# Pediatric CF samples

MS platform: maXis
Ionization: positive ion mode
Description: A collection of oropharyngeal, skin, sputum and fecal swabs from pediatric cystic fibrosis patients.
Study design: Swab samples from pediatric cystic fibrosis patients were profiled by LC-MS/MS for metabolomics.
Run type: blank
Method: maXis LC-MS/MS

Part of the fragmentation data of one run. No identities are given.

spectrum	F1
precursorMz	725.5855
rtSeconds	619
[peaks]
109.1021 / 9%
140.0419 / 8%
144.1096 / 9%
157.1542 / 10%
175.1330 / 12%
176.1395 / 8%
272.1399 / 7%
272.1633 / 8%
283.2651 / 13%
337.1013 / 10%
409.2697 / 10%
507.4222 / 8%
658.4310 / 10%
679.4641 / 8%
722.5714 / 8%
723.4924 / 34%
723.5471 / 28%
725.5907 / 100%

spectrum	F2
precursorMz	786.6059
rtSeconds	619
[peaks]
115.0767 / 15%
183.2109 / 11%
184.0728 / 100%
185.0760 / 22%
260.2399 / 15%
278.2579 / 8%
309.2773 / 50%
346.1649 / 13%
349.0903 / 12%
424.3759 / 12%
425.3901 / 9%
588.5350 / 12%
782.5613 / 15%
783.5461 / 15%
783.5930 / 29%
784.5395 / 17%
784.6000 / 21%
786.6063 / 45%

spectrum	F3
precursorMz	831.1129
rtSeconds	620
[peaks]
115.0769 / 43%
175.1319 / 78%
215.1416 / 25%
233.1710 / 37%
234.1784 / 25%
291.2173 / 44%
309.2268 / 33%
309.2814 / 71%
337.1006 / 20%
349.2566 / 29%
367.2646 / 31%
389.2654 / 21%
517.3861 / 100%
518.3851 / 30%
621.4168 / 24%
668.6356 / 23%
827.5594 / 40%
828.6327 / 26%

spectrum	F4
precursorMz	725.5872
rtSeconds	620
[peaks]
233.1111 / 4%
237.1508 / 5%
243.1697 / 5%
267.1564 / 6%
278.2545 / 4%
283.2657 / 7%
284.2631 / 10%
408.7553 / 6%
438.7885 / 6%
443.3039 / 5%
447.3813 / 5%
517.3809 / 5%
520.3902 / 4%
599.4129 / 4%
722.5468 / 6%
723.4762 / 15%
723.5361 / 12%
725.5850 / 100%

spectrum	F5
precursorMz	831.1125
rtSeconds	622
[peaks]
99.0820 / 22%
117.0930 / 100%
157.1239 / 44%
175.1343 / 67%
233.1730 / 63%
234.1807 / 18%
273.2095 / 22%
291.2127 / 40%
309.2887 / 30%
349.2611 / 27%
517.3888 / 75%
622.4116 / 18%
668.6179 / 18%
679.4542 / 17%
827.6019 / 56%
828.5838 / 22%
828.6252 / 27%
828.6875 / 19%

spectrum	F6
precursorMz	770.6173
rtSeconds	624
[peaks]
111.0744 / 7%
135.1158 / 8%
161.1301 / 7%
184.0727 / 46%
199.1667 / 22%
243.2068 / 7%
260.2482 / 7%
283.2641 / 7%
324.8231 / 7%
479.2556 / 7%
570.5238 / 9%
709.5336 / 7%
767.4891 / 12%
767.5724 / 10%
768.5179 / 10%
768.5802 / 17%
768.6135 / 12%
770.6110 / 100%

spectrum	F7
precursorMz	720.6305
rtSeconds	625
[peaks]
111.1099 / 6%
157.1173 / 6%
175.1334 / 11%
186.1313 / 7%
197.1186 / 7%
215.1610 / 11%
233.1794 / 16%
255.1538 / 7%
283.2626 / 100%
284.2637 / 16%
447.2950 / 6%
517.3879 / 7%
563.3622 / 7%
655.4216 / 8%
717.4916 / 18%
718.4981 / 10%
718.6062 / 7%
720.6359 / 48%

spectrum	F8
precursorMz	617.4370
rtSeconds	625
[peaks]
138.0523 / 3%
151.1178 / 3%
189.1121 / 3%
205.0475 / 4%
209.0724 / 3%
221.1077 / 3%
249.1520 / 3%
263.1657 / 3%
303.1907 / 3%
304.1917 / 3%
331.1525 / 6%
333.1685 / 17%
335.2128 / 7%
395.3616 / 4%
574.3741 / 4%
614.4438 / 10%
615.4308 / 14%
617.4390 / 100%

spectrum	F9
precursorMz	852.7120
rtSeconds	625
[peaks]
87.0441 / 2%
123.1234 / 3%
159.1398 / 2%
177.1102 / 3%
183.2093 / 2%
271.2630 / 2%
281.2347 / 2%
283.2628 / 100%
284.2642 / 18%
567.4351 / 2%
637.3896 / 3%
720.5500 / 2%
807.5287 / 3%
849.5756 / 3%
849.7337 / 3%
850.5389 / 5%
851.0943 / 2%
852.7117 / 21%

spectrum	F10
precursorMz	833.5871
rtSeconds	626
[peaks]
117.0903 / 64%
157.1219 / 36%
175.1294 / 31%
186.1203 / 20%
233.1761 / 67%
291.2221 / 29%
292.2164 / 21%
309.2257 / 25%
309.2767 / 100%
447.2965 / 31%
505.3286 / 36%
563.3887 / 23%
679.4526 / 32%
829.6127 / 30%
830.0594 / 43%
830.6396 / 26%
831.6124 / 43%
831.6678 / 32%

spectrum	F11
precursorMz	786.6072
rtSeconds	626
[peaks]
161.1078 / 8%
184.0719 / 100%
185.0758 / 8%
276.1817 / 8%
278.2535 / 8%
293.2104 / 8%
309.2759 / 64%
325.2019 / 8%
404.3555 / 12%
469.3168 / 8%
505.3009 / 11%
570.5291 / 11%
721.5507 / 12%
783.6073 / 30%
783.8732 / 24%
784.5409 / 17%
784.5867 / 14%
786.6066 / 61%

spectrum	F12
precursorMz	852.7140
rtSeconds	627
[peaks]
89.0599 / 3%
117.0916 / 4%
133.0831 / 2%
135.1035 / 2%
139.0699 / 2%
177.1082 / 2%
183.2082 / 3%
184.0774 / 2%
283.2619 / 100%
284.2663 / 15%
285.2767 / 2%
345.0599 / 2%
521.3354 / 2%
808.0135 / 2%
848.5757 / 2%
849.6815 / 2%
850.6329 / 2%
852.7047 / 12%

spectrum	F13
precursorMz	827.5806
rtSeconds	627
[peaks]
115.0732 / 45%
117.0910 / 36%
173.1157 / 36%
175.1342 / 96%
186.1221 / 35%
203.1306 / 44%
229.1449 / 35%
233.1751 / 46%
284.7036 / 50%
331.2306 / 31%
509.4137 / 53%
591.3737 / 35%
668.6119 / 38%
824.6276 / 43%
825.5455 / 51%
825.6002 / 40%
825.6761 / 37%
827.5748 / 100%

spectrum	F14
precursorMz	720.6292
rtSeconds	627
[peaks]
117.0933 / 5%
175.1326 / 9%
177.1150 / 9%
184.0703 / 6%
233.1716 / 6%
247.8296 / 6%
283.2623 / 100%
284.2595 / 13%
389.2569 / 6%
397.3751 / 5%
421.3434 / 5%
447.2950 / 12%
483.3488 / 5%
679.4469 / 8%
701.4839 / 5%
717.4930 / 30%
717.6058 / 6%
718.4947 / 19%

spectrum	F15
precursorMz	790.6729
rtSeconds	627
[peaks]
115.0773 / 5%
146.9814 / 5%
183.2124 / 5%
184.0714 / 40%
291.1555 / 6%
309.2759 / 100%
310.2791 / 39%
311.2903 / 23%
312.2980 / 6%
396.4067 / 5%
604.5334 / 6%
786.5411 / 5%
786.6103 / 6%
787.5612 / 12%
787.6028 / 14%
788.5182 / 7%
788.5588 / 12%
790.6685 / 10%

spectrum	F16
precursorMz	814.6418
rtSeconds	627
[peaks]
117.0927 / 8%
157.1230 / 6%
168.1097 / 6%
183.2100 / 8%
184.0732 / 21%
199.1691 / 21%
227.1977 / 6%
277.1755 / 7%
283.2698 / 7%
284.2709 / 11%
333.1689 / 7%
634.5908 / 7%
673.4984 / 6%
811.5415 / 6%
811.6018 / 8%
812.5274 / 7%
812.6332 / 17%
814.6416 / 100%

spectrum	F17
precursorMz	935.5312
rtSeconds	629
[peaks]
158.1035 / 4%
193.1189 / 5%
295.2463 / 5%
307.2777 / 4%
315.0382 / 5%
317.1712 / 5%
331.2394 / 5%
351.2249 / 4%
356.0325 / 5%
564.3967 / 4%
803.1910 / 5%
805.5551 / 7%
881.6361 / 4%
931.6112 / 5%
932.7227 / 6%
933.5112 / 5%
933.6154 / 9%
935.5369 / 100%

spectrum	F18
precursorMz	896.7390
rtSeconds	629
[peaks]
133.0846 / 4%
137.1333 / 4%
161.1040 / 6%
177.1115 / 10%
182.1037 / 4%
183.2093 / 7%
283.1757 / 7%
283.2616 / 100%
284.2660 / 23%
305.2490 / 5%
315.2858 / 6%
326.2027 / 4%
365.1356 / 6%
405.0454 / 4%
415.3447 / 7%
416.3331 / 4%
894.6207 / 6%
896.7311 / 37%

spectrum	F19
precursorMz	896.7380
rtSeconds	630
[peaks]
113.1351 / 4%
177.1093 / 7%
219.1179 / 4%
231.1764 / 4%
263.2431 / 5%
269.1353 / 4%
271.2435 / 4%
283.2621 / 100%
284.2663 / 20%
327.2876 / 5%
635.4399 / 5%
841.6315 / 4%
893.5536 / 6%
893.6170 / 4%
894.5479 / 4%
894.5956 / 5%
894.6433 / 5%
896.7297 / 28%

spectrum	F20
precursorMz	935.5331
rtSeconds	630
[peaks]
117.0903 / 3%
150.0606 / 3%
177.1157 / 6%
178.1108 / 3%
279.2269 / 3%
295.2281 / 3%
300.1234 / 3%
307.2643 / 3%
319.1937 / 3%
393.0229 / 3%
395.0225 / 12%
467.0886 / 3%
561.3986 / 3%
641.4820 / 4%
882.5042 / 3%
933.6651 / 4%
933.7562 / 4%
935.5331 / 100%

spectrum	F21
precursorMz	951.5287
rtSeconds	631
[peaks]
148.0850 / 3%
215.1393 / 4%
226.9528 / 4%
277.2140 / 3%
295.9772 / 3%
297.2406 / 5%
311.2862 / 3%
323.2531 / 5%
350.2832 / 4%
498.8921 / 3%
677.5064 / 3%
740.4323 / 3%
848.6299 / 4%
883.6852 / 3%
947.7170 / 4%
949.5497 / 13%
949.6458 / 8%
951.5302 / 100%

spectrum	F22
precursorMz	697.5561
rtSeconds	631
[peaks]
109.0652 / 8%
136.1204 / 8%
175.0282 / 7%
189.1616 / 8%
227.1256 / 13%
233.0745 / 9%
250.1528 / 8%
262.2457 / 14%
327.2343 / 6%
335.1978 / 6%
462.3575 / 6%
466.2726 / 7%
630.5480 / 7%
661.4759 / 7%
693.5408 / 7%
694.4955 / 7%
695.5377 / 42%
697.5552 / 100%

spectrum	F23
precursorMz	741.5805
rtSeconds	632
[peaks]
133.0900 / 6%
184.0742 / 6%
212.1298 / 6%
309.2729 / 12%
316.2968 / 6%
337.1088 / 8%
347.1894 / 6%
377.2352 / 6%
403.2322 / 6%
423.3634 / 7%
485.2772 / 6%
507.2751 / 5%
722.5995 / 6%
738.5482 / 9%
739.5129 / 8%
739.5661 / 36%
739.6345 / 6%
741.5811 / 100%

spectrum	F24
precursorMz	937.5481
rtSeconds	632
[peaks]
283.2619 / 3%
309.2772 / 1%
395.0245 / 5%
413.0385 / 3%
469.0909 / 2%
470.1022 / 1%
525.1599 / 3%
526.1616 / 2%
582.2255 / 1%
767.4140 / 2%
768.4305 / 2%
808.5947 / 1%
842.4936 / 1%
870.6140 / 1%
881.4659 / 1%
881.5126 / 2%
935.5325 / 31%
937.5507 / 100%

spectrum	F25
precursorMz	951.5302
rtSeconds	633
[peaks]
114.0662 / 4%
175.1309 / 4%
183.2112 / 4%
205.0904 / 4%
209.1496 / 4%
339.2234 / 5%
550.2646 / 4%
753.4069 / 4%
947.4983 / 6%
947.6259 / 9%
947.6857 / 8%
948.5443 / 4%
948.6772 / 7%
949.2968 / 4%
949.5468 / 24%
949.6286 / 6%
949.6924 / 10%
951.5272 / 100%

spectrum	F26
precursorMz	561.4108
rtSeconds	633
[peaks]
93.0731 / 6%
97.0661 / 7%
109.1034 / 6%
119.0836 / 6%
123.0405 / 6%
149.1289 / 6%
151.1453 / 6%
163.1198 / 8%
179.0642 / 6%
195.1362 / 6%
210.1116 / 6%
227.1638 / 5%
255.2298 / 20%
303.1902 / 9%
382.1198 / 6%
559.3938 / 19%
559.5150 / 19%
561.4075 / 100%

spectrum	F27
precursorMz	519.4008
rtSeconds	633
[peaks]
161.1348 / 6%
177.0526 / 16%
180.8938 / 6%
214.1565 / 8%
218.9125 / 6%
233.1165 / 26%
234.1178 / 6%
235.1299 / 100%
236.1299 / 16%
237.1354 / 8%
255.2295 / 19%
281.1157 / 6%
451.3677 / 6%
478.5502 / 8%
479.4575 / 6%
503.3532 / 6%
517.3781 / 16%
519.3940 / 37%

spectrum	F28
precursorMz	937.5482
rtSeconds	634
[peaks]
113.0617 / 1%
283.2617 / 1%
307.2655 / 1%
395.0233 / 3%
396.0270 / 3%
413.0340 / 3%
414.0390 / 1%
469.1034 / 2%
470.0975 / 1%
495.3982 / 1%
525.1560 / 1%
526.1684 / 2%
767.4073 / 1%
879.4999 / 1%
881.4776 / 2%
934.7653 / 1%
935.5316 / 35%
937.5486 / 100%

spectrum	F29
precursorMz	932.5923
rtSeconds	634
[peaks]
393.0080 / 29%
395.0219 / 82%
411.0198 / 40%
413.0363 / 100%
414.0345 / 15%
467.0826 / 31%
469.0968 / 62%
470.0999 / 23%
523.1428 / 25%
525.1579 / 71%
526.1609 / 24%
581.2173 / 27%
582.2282 / 10%
655.2961 / 29%
656.3083 / 13%
711.3577 / 20%
841.4913 / 17%
842.4948 / 14%

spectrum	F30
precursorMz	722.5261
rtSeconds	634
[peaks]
117.0907 / 21%
157.0993 / 7%
157.1231 / 7%
175.1292 / 14%
186.1246 / 7%
199.1649 / 18%
233.1760 / 18%
283.2617 / 100%
284.2628 / 35%
447.2898 / 13%
505.3414 / 11%
525.3610 / 7%
563.3867 / 9%
680.4642 / 9%
719.4993 / 12%
719.5486 / 9%
720.5159 / 12%
720.6290 / 44%

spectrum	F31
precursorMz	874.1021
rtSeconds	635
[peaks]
117.0891 / 15%
157.1208 / 21%
175.1327 / 18%
186.1238 / 17%
244.1645 / 25%
273.1824 / 28%
291.2159 / 18%
389.2587 / 16%
447.2928 / 21%
563.3758 / 28%
621.4202 / 18%
679.4586 / 22%
737.5002 / 17%
871.1254 / 34%
871.6192 / 42%
872.1270 / 30%
872.6010 / 17%
874.1039 / 100%

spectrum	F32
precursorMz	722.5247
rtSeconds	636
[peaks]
99.0798 / 8%
117.0903 / 23%
157.1212 / 14%
175.1335 / 13%
199.1681 / 18%
215.1395 / 7%
233.1701 / 15%
244.1661 / 11%
283.2617 / 100%
284.2644 / 30%
389.2515 / 8%
438.2823 / 8%
447.2817 / 18%
505.3322 / 8%
719.5093 / 9%
719.5349 / 12%
720.6275 / 49%
722.5139 / 11%

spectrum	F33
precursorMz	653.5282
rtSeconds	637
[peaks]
95.0477 / 7%
121.0613 / 8%
137.0979 / 7%
201.1608 / 7%
241.1054 / 9%
264.2668 / 14%
266.2511 / 8%
282.2791 / 11%
337.1018 / 23%
338.1068 / 24%
411.3618 / 20%
412.3607 / 8%
469.2321 / 7%
595.4038 / 8%
638.6025 / 13%
651.5021 / 30%
651.5355 / 36%
653.5279 / 100%

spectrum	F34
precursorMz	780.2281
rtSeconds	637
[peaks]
175.1325 / 43%
206.1378 / 18%
233.1729 / 100%
281.2456 / 26%
291.2144 / 24%
331.7217 / 18%
355.0642 / 30%
371.1005 / 31%
373.0958 / 24%
447.2961 / 25%
465.3791 / 17%
467.3154 / 22%
505.3319 / 27%
737.4949 / 21%
776.4861 / 20%
777.6052 / 22%
778.5425 / 22%
778.5875 / 24%

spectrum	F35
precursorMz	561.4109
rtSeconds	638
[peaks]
147.0432 / 2%
151.0976 / 2%
168.1091 / 2%
209.1543 / 2%
249.1067 / 4%
251.8927 / 2%
275.1210 / 6%
277.1389 / 1%
305.1844 / 2%
309.3244 / 2%
325.1944 / 2%
329.2467 / 2%
371.2869 / 2%
445.4047 / 2%
502.3458 / 2%
559.3909 / 4%
559.5132 / 23%
561.4110 / 100%

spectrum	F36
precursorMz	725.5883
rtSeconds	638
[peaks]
159.1360 / 4%
199.1690 / 6%
233.1709 / 4%
283.2593 / 8%
284.2645 / 9%
380.2421 / 6%
389.2556 / 4%
447.2941 / 6%
496.3248 / 5%
505.3371 / 5%
563.3819 / 4%
621.4211 / 10%
659.4559 / 4%
679.4656 / 9%
722.5815 / 6%
723.5389 / 6%
723.5698 / 7%
725.5873 / 100%

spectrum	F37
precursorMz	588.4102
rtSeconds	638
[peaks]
115.0746 / 34%
117.0899 / 91%
215.1425 / 28%
233.1696 / 36%
235.1268 / 24%
291.2142 / 43%
303.1563 / 37%
307.1934 / 61%
331.2041 / 61%
371.2394 / 41%
389.2507 / 63%
397.3455 / 33%
409.2709 / 26%
447.2985 / 100%
467.3043 / 27%
505.3310 / 64%
563.3768 / 42%
585.4045 / 42%

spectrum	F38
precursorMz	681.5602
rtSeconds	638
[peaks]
161.0598 / 5%
199.1680 / 17%
202.1686 / 5%
209.1142 / 7%
227.1981 / 6%
239.1067 / 5%
337.1026 / 12%
365.1354 / 15%
366.1387 / 7%
369.2382 / 8%
371.2503 / 9%
378.3373 / 6%
401.2267 / 14%
678.5081 / 11%
678.5907 / 6%
679.4395 / 9%
679.5450 / 13%
681.5621 / 100%

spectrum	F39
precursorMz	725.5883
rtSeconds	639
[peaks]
157.1167 / 4%
199.1712 / 5%
283.2612 / 8%
284.2632 / 9%
285.2662 / 5%
387.2458 / 5%
447.2936 / 7%
467.3036 / 6%
467.8098 / 5%
496.3283 / 4%
505.3325 / 7%
563.3688 / 4%
621.4144 / 7%
657.4516 / 6%
679.4632 / 5%
723.5111 / 4%
723.5615 / 8%
725.5869 / 100%

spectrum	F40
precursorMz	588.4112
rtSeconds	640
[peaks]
149.0603 / 24%
175.1327 / 54%
185.1165 / 27%
186.1263 / 35%
303.1516 / 34%
307.1876 / 54%
313.1970 / 48%
331.2026 / 44%
371.2316 / 26%
389.2477 / 50%
391.2621 / 24%
397.3394 / 42%
411.3625 / 34%
447.2906 / 100%
449.2857 / 23%
505.3374 / 33%
563.3752 / 56%
588.4200 / 24%

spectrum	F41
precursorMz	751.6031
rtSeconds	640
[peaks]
109.1035 / 8%
117.0923 / 7%
129.0475 / 5%
177.1090 / 6%
177.1260 / 7%
184.0688 / 9%
227.1976 / 18%
271.8323 / 5%
309.2749 / 8%
310.2807 / 10%
311.2945 / 24%
312.2960 / 7%
561.4214 / 8%
679.6031 / 6%
748.5224 / 7%
749.5153 / 17%
749.5734 / 14%
751.6046 / 100%

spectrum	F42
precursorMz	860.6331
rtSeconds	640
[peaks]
115.0745 / 26%
157.1209 / 46%
175.1313 / 45%
186.1248 / 20%
204.1565 / 16%
233.1772 / 37%
234.1729 / 18%
251.1879 / 21%
291.2126 / 45%
367.2738 / 19%
447.2924 / 20%
519.4012 / 23%
737.5073 / 23%
857.6598 / 59%
858.5837 / 33%
858.6656 / 100%
859.0858 / 30%
860.6327 / 16%

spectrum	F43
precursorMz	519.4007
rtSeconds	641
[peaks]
127.0751 / 6%
169.1054 / 4%
205.0845 / 6%
217.1269 / 6%
233.1120 / 5%
235.1292 / 100%
236.1320 / 26%
237.1421 / 6%
256.2412 / 11%
261.1370 / 8%
281.0538 / 5%
381.1260 / 4%
502.3662 / 5%
516.3577 / 5%
519.3962 / 35%

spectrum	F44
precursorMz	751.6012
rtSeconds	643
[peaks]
107.0884 / 9%
121.1387 / 6%
227.1999 / 10%
260.2349 / 8%
309.2784 / 11%
311.2917 / 24%
312.2938 / 13%
337.2253 / 7%
376.2142 / 6%
407.2442 / 7%
561.4119 / 7%
616.4763 / 6%
737.5081 / 6%
747.5932 / 6%
748.5535 / 9%
749.5185 / 12%
749.5549 / 14%
751.6059 / 100%

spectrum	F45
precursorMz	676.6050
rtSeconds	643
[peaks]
137.1306 / 3%
147.1140 / 3%
159.1195 / 3%
163.1486 / 3%
239.1579 / 3%
267.1174 / 3%
283.2618 / 100%
284.2664 / 14%
337.1027 / 6%
361.2253 / 5%
365.1316 / 15%
411.3668 / 5%
417.2131 / 3%
447.2989 / 3%
517.3746 / 3%
657.4827 / 3%
673.4510 / 4%
673.5054 / 4%

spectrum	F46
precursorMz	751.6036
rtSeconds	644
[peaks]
95.0861 / 4%
115.1153 / 4%
135.1168 / 5%
163.1123 / 4%
207.1091 / 4%
217.1589 / 5%
309.2785 / 12%
310.2819 / 10%
311.3011 / 15%
312.2940 / 23%
329.3170 / 4%
351.2226 / 4%
383.1587 / 4%
465.3864 / 5%
726.4805 / 4%
749.5068 / 18%
749.5969 / 9%
751.6051 / 100%

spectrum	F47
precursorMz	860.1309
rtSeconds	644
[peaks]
99.0794 / 27%
115.0748 / 23%
117.0894 / 42%
175.1340 / 52%
215.1522 / 30%
233.1732 / 38%
389.2476 / 17%
407.3028 / 13%
447.2943 / 17%
483.3518 / 15%
505.3327 / 14%
621.4144 / 18%
677.4338 / 14%
856.0813 / 15%
856.5867 / 27%
856.6599 / 19%
857.6674 / 100%
858.5751 / 54%

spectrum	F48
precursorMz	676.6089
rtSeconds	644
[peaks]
89.0869 / 4%
154.1394 / 5%
155.1104 / 3%
199.1353 / 3%
199.1638 / 7%
267.1191 / 6%
269.2389 / 4%
281.2430 / 4%
283.2613 / 100%
284.2655 / 16%
285.2780 / 3%
337.1017 / 7%
361.2406 / 7%
365.1310 / 11%
389.2003 / 4%
419.2394 / 5%
673.4798 / 6%
674.4922 / 9%

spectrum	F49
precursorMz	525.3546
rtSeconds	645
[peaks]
93.0724 / 5%
106.0365 / 6%
119.0831 / 5%
135.0819 / 5%
161.0952 / 6%
223.1175 / 6%
235.1693 / 4%
243.1345 / 11%
283.2657 / 4%
320.8446 / 6%
443.3117 / 6%
447.4446 / 4%
522.4573 / 7%
522.5941 / 6%
523.4281 / 6%
523.6090 / 12%
525.3524 / 100%

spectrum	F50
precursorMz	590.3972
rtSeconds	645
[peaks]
175.1301 / 27%
199.1675 / 51%
215.1451 / 17%
233.1749 / 29%
389.2444 / 32%
409.2609 / 20%
438.2782 / 22%
443.3468 / 29%
447.2875 / 45%
501.3841 / 18%
503.3180 / 25%
525.3467 / 17%
561.3716 / 16%
563.3720 / 18%
564.3817 / 19%
587.5448 / 82%
588.5516 / 45%
590.3987 / 100%

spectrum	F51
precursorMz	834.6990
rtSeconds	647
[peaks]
89.0593 / 2%
133.0830 / 3%
212.1375 / 2%
221.1430 / 2%
307.2532 / 2%
309.2784 / 100%
310.2825 / 25%
311.2903 / 15%
312.2909 / 2%
325.2153 / 2%
371.2356 / 2%
509.4081 / 2%
521.3626 / 2%
652.5809 / 2%
726.1831 / 2%
831.5903 / 3%
832.5406 / 4%
834.7039 / 20%

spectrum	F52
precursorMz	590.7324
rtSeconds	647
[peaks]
117.0893 / 28%
175.1360 / 20%
199.1688 / 21%
217.1201 / 19%
233.1814 / 23%
351.2154 / 21%
371.2617 / 18%
380.2425 / 18%
389.2479 / 64%
409.2628 / 24%
443.3629 / 33%
444.3419 / 19%
447.2889 / 27%
505.3357 / 30%
563.3662 / 26%
587.5430 / 36%
588.5505 / 55%
590.7332 / 100%

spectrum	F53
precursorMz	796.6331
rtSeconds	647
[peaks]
113.1321 / 8%
123.0825 / 9%
133.0843 / 7%
166.1314 / 7%
184.0767 / 35%
207.0966 / 8%
255.1868 / 7%
310.2825 / 8%
311.2950 / 11%
312.2953 / 10%
337.0988 / 10%
371.2167 / 8%
383.2473 / 8%
600.5571 / 11%
602.6002 / 9%
659.4627 / 8%
793.6290 / 20%
796.6261 / 100%

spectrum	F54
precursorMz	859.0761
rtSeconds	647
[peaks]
115.0754 / 30%
117.0963 / 24%
157.1228 / 36%
159.1340 / 19%
175.1310 / 57%
186.1238 / 18%
203.1284 / 26%
229.1406 / 21%
233.1740 / 32%
465.3528 / 20%
505.3323 / 18%
621.4137 / 21%
854.7134 / 24%
855.6497 / 100%
856.6122 / 62%
857.1061 / 34%
857.5662 / 30%
859.0735 / 66%

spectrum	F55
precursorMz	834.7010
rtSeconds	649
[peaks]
133.0847 / 3%
177.1150 / 4%
183.2135 / 5%
221.1408 / 6%
226.9463 / 4%
233.1725 / 3%
309.2384 / 3%
309.2770 / 100%
310.2797 / 18%
311.2964 / 9%
353.3021 / 4%
365.1493 / 4%
634.5683 / 4%
652.5795 / 3%
785.5607 / 3%
831.6078 / 4%
832.5872 / 3%
834.6967 / 28%

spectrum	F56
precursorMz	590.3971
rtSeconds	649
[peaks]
117.0915 / 14%
186.1282 / 12%
199.1683 / 37%
200.1723 / 16%
227.1990 / 14%
233.1749 / 16%
283.2645 / 18%
305.1718 / 14%
389.2505 / 32%
409.2570 / 13%
443.3474 / 16%
447.2943 / 33%
505.3276 / 20%
563.3738 / 38%
587.4227 / 13%
587.5425 / 38%
588.5530 / 25%
590.4003 / 100%

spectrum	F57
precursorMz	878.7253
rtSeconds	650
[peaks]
133.0851 / 6%
233.1709 / 8%
309.2758 / 100%
310.2851 / 11%
311.2957 / 6%
315.2909 / 7%
397.3367 / 6%
571.4111 / 8%
675.5021 / 6%
704.8754 / 6%
874.0876 / 23%
874.6075 / 83%
875.1083 / 59%
875.6116 / 20%
875.6906 / 6%
876.0972 / 10%
876.5761 / 6%
878.7296 / 39%

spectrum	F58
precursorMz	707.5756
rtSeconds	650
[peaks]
191.1114 / 4%
199.1339 / 4%
207.1365 / 4%
221.1499 / 5%
226.9470 / 4%
283.2585 / 5%
309.2748 / 6%
310.2767 / 6%
310.3107 / 4%
311.2902 / 46%
357.2018 / 5%
365.1407 / 21%
397.3941 / 6%
469.3019 / 4%
483.2949 / 5%
705.4918 / 9%
705.5271 / 12%
707.5751 / 100%

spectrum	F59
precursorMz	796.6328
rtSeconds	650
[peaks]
171.1200 / 6%
243.1510 / 7%
255.2330 / 6%
262.2561 / 7%
263.2442 / 6%
265.2583 / 6%
285.1837 / 7%
309.2830 / 17%
310.2776 / 13%
311.2862 / 18%
325.1964 / 7%
337.1009 / 11%
481.3356 / 7%
652.4352 / 7%
657.4750 / 8%
793.5530 / 14%
794.5780 / 10%
796.6361 / 100%

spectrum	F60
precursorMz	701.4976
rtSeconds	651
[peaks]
121.1032 / 12%
227.1647 / 15%
301.1717 / 11%
309.2774 / 100%
310.2810 / 47%
311.2886 / 37%
312.2985 / 16%
387.2529 / 24%
415.2206 / 12%
417.2239 / 18%
545.4099 / 12%
567.4302 / 13%
631.4439 / 15%
698.5521 / 35%
698.9701 / 16%
699.4786 / 26%
699.5559 / 39%
701.4946 / 86%

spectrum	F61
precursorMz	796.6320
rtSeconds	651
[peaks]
158.9581 / 5%
184.0767 / 7%
191.1001 / 8%
221.1440 / 5%
227.2101 / 8%
263.2517 / 5%
309.2669 / 6%
311.2929 / 21%
324.2272 / 5%
328.1401 / 6%
369.2347 / 9%
439.3867 / 6%
600.5577 / 8%
609.4397 / 5%
658.4535 / 5%
793.5600 / 9%
794.6559 / 9%
796.6281 / 100%

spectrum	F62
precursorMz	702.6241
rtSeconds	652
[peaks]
121.1041 / 7%
219.1317 / 10%
283.2629 / 8%
309.2773 / 100%
310.2808 / 19%
311.2953 / 30%
365.1328 / 9%
373.2368 / 8%
387.2505 / 25%
417.2202 / 25%
444.3401 / 7%
564.4050 / 7%
583.4621 / 9%
629.4854 / 8%
699.4581 / 12%
699.5483 / 12%
700.5410 / 15%
702.6344 / 6%

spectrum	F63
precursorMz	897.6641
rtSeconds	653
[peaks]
115.0748 / 28%
117.0905 / 35%
157.1225 / 28%
175.1324 / 43%
186.1222 / 24%
215.1489 / 26%
233.1726 / 100%
244.1619 / 20%
273.1849 / 24%
307.2614 / 82%
674.5040 / 21%
679.4500 / 22%
764.5637 / 54%
765.5602 / 38%
894.7321 / 33%
895.6713 / 27%
895.7167 / 47%
897.6720 / 56%

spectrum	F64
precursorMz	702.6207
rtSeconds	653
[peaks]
89.0608 / 4%
309.2754 / 100%
310.2783 / 27%
311.2920 / 12%
361.2289 / 5%
365.1339 / 5%
387.2459 / 16%
388.2529 / 5%
403.2390 / 4%
403.2768 / 5%
417.2229 / 11%
418.2282 / 8%
419.2364 / 4%
429.3173 / 6%
429.3595 / 5%
699.4611 / 6%
699.5511 / 9%
700.5540 / 8%

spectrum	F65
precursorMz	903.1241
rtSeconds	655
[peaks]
117.0893 / 16%
157.1245 / 14%
175.1320 / 27%
186.1229 / 17%
233.1756 / 15%
302.2050 / 22%
360.2443 / 15%
563.3773 / 16%
679.4597 / 12%
737.4909 / 18%
764.5632 / 23%
765.5590 / 20%
898.6883 / 13%
899.6658 / 28%
900.1448 / 37%
900.6498 / 54%
901.1353 / 23%
903.1246 / 100%

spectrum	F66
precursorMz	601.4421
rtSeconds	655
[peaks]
245.1366 / 1%
315.1586 / 5%
317.1711 / 100%
318.1749 / 18%
319.1861 / 8%
335.1817 / 2%
411.3621 / 13%
412.3620 / 5%
413.3625 / 1%
599.4270 / 3%
601.4454 / 20%

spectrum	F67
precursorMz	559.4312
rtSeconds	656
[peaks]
145.0963 / 2%
196.1010 / 2%
207.1402 / 2%
247.1261 / 2%
261.1437 / 12%
262.1419 / 2%
275.1078 / 2%
275.1602 / 100%
276.1321 / 2%
276.1655 / 21%
277.1718 / 2%
303.1889 / 3%
304.2042 / 3%
411.3602 / 3%
415.3027 / 2%
419.2886 / 2%
557.4163 / 2%
559.4320 / 13%

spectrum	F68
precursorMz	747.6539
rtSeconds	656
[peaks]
133.0877 / 2%
181.1227 / 2%
184.0742 / 5%
262.2506 / 3%
280.2638 / 2%
309.2769 / 100%
310.2809 / 21%
311.2916 / 11%
312.2955 / 3%
335.2969 / 2%
353.3020 / 2%
463.2841 / 2%
743.5010 / 2%
744.5212 / 3%
744.5862 / 3%
745.5190 / 6%
745.5702 / 8%
747.6454 / 4%

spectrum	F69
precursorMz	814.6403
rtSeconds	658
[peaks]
171.1559 / 7%
184.0687 / 10%
233.1129 / 9%
260.2332 / 8%
283.2569 / 11%
284.2666 / 25%
285.2672 / 11%
309.2699 / 10%
337.2400 / 8%
351.2105 / 9%
602.4822 / 7%
614.5526 / 9%
634.5792 / 20%
652.5793 / 19%
810.6882 / 7%
811.6197 / 65%
812.6271 / 50%
814.6454 / 100%

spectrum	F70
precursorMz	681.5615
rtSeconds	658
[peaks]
184.1050 / 2%
261.1147 / 2%
283.2578 / 2%
284.2646 / 5%
337.1039 / 5%
365.1370 / 8%
366.1408 / 2%
369.2416 / 3%
371.2556 / 3%
399.2055 / 2%
401.2303 / 2%
427.2189 / 2%
643.4283 / 4%
644.4422 / 2%
678.5148 / 2%
679.4895 / 4%
679.5448 / 14%
681.5633 / 100%

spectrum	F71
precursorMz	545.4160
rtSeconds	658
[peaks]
97.0998 / 8%
119.0776 / 6%
146.0571 / 8%
151.1143 / 6%
211.1393 / 8%
233.1159 / 47%
234.1234 / 9%
246.1565 / 7%
253.2168 / 7%
261.1463 / 51%
262.1438 / 29%
263.1642 / 44%
264.1635 / 7%
325.2123 / 8%
333.1214 / 6%
526.5782 / 6%
543.4103 / 8%
545.4105 / 100%

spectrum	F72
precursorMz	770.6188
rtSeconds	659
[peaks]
177.0842 / 7%
181.0917 / 4%
184.0706 / 8%
227.1261 / 6%
233.1738 / 4%
283.2573 / 4%
284.2629 / 12%
331.2066 / 4%
407.3013 / 4%
423.3637 / 4%
467.3707 / 4%
485.2998 / 4%
587.4496 / 4%
643.4356 / 4%
766.6041 / 6%
767.5992 / 40%
768.5988 / 38%
770.6137 / 100%

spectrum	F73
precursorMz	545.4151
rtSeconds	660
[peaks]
109.0639 / 4%
109.0966 / 2%
189.0838 / 3%
199.1643 / 8%
233.1139 / 100%
234.1189 / 12%
235.1284 / 6%
251.1299 / 4%
259.1314 / 3%
261.1425 / 16%
262.1495 / 11%
263.1603 / 11%
264.1769 / 4%
283.2721 / 3%
337.1068 / 4%
430.3328 / 3%
543.4192 / 4%
545.4094 / 33%

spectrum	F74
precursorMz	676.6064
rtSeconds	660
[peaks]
55.9818 / 1%
159.1146 / 1%
195.1282 / 1%
267.1295 / 1%
281.2494 / 1%
283.2228 / 2%
283.2607 / 100%
284.2654 / 21%
285.2686 / 2%
307.2546 / 4%
308.2656 / 3%
337.0949 / 2%
361.2313 / 1%
363.2091 / 1%
365.1363 / 14%
395.3692 / 1%
608.4745 / 1%
673.4905 / 3%
